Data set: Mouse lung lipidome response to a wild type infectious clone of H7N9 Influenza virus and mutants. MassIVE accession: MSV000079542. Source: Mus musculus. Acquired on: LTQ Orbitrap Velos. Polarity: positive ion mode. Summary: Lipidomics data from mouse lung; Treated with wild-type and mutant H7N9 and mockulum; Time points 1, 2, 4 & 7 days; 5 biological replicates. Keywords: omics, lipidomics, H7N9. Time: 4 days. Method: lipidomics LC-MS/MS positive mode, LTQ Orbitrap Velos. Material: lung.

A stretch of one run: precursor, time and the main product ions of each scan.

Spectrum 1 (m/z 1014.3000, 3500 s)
979.5641  52.0
969.9895  7.6
965.3599  100.0
964.0717  11.1
609.2695  9.4
505.1486  10.9
504.1382  23.4
503.1977  23.2
447.2306  9.3
445.0305  11.8
431.2258  26.8
430.2278  20.6
429.1347  36.0
355.2686  26.0
342.0461  7.5
341.1141  16.1
325.1865  13.3
281.0720  14.7

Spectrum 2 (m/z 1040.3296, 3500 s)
1022.1831  6.2
1004.0449  4.1
977.3334  24.9
963.0059  41.1
947.3051  3.5
725.1431  5.9
519.2565  6.6
503.1461  87.0
445.1394  25.0
429.0703  100.0
371.1724  17.5
355.0371  53.2
341.0869  25.2
325.1088  8.2
299.0847  3.7
281.0363  48.1
266.9867  8.6

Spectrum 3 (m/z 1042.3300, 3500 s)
979.4814  55.1
965.2028  81.0
505.1433  79.5
504.1046  57.0
503.1541  68.7
446.3234  20.6
445.1297  26.0
431.0835  100.0
430.1387  91.0
429.0967  82.6
372.1110  32.2
357.1180  24.6
356.1484  34.4
355.0760  32.1
342.0040  16.7
341.1146  56.8
282.1189  30.0
281.0551  43.6

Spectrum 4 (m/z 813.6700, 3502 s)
795.7534  19.1
794.8077  6.5
754.5800  10.7
753.5881  23.0
752.6854  3.5
628.7456  7.0
186.0008  3.7
185.0320  17.7
184.0304  100.0

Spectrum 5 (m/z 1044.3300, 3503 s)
981.3188  32.2
967.0272  79.3
951.3003  42.6
506.3382  48.8
505.1720  92.5
503.2145  42.4
432.0936  32.5
431.1678  77.2
430.1368  100.0
429.1098  55.3
371.1354  39.4
358.0887  33.4
356.2044  31.7
342.9651  33.4
342.0494  57.4
283.1360  55.4
282.0389  52.4
281.1243  72.0

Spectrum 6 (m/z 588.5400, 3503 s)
570.5577  3.6
531.8923  3.4
280.2617  15.5
262.2517  100.0
250.2516  10.6
100.1115  4.8
92.9574  3.1

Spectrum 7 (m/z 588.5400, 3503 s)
571.4905  53.1
570.5728  97.0
558.5778  11.6
553.5488  100.0
552.7203  6.4
551.7000  4.1
326.3265  3.6
315.2369  32.8
314.2365  46.8
313.2885  19.9
280.3065  9.1
262.2150  69.1

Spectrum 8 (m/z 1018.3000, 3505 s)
969.1597  100.0

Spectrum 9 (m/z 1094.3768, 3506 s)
1077.0516  78.1
1076.1400  71.7
1035.0204  100.0
1018.5297  53.5
1004.0300  70.7
998.2065  58.9
937.8684  71.5
895.6097  80.6
835.6680  89.0
819.4546  62.8
726.4965  54.1
673.5094  58.9
649.0968  56.6
607.7811  81.6
602.7664  77.0
601.9780  64.8
557.3527  50.1
411.8116  51.3

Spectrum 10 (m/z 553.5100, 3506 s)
241.2502  11.2
240.2415  93.1
239.2376  100.0
222.2351  7.9
221.2249  9.6
165.1615  5.1
152.1977  4.4
151.1247  5.0
139.1031  3.4
138.1367  4.8
137.1043  10.5
125.0885  5.6
124.0915  4.9
123.1010  14.1

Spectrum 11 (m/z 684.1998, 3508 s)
475.0016  5.7
429.0870  33.7
418.9937  6.7
400.9830  11.4
359.0271  100.0
355.0684  59.9
341.0164  61.0
299.0605  16.5
285.0084  22.9
281.0499  11.8
266.9976  3.1
239.0938  18.2
225.0419  31.1
223.0624  5.8
221.0834  35.9
167.0546  6.5
149.0442  30.3

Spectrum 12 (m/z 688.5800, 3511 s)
671.5850  100.0
653.6465  17.3
433.1463  85.5
432.1518  61.3
431.1570  95.5
430.1866  23.5
429.1620  13.3
389.3776  11.9
359.1026  9.1
358.1204  9.1
357.1414  19.5
356.1465  6.3
355.1100  5.9
345.0793  6.9
344.0707  6.9
343.0658  15.4
342.1216  6.3
339.3425  15.8
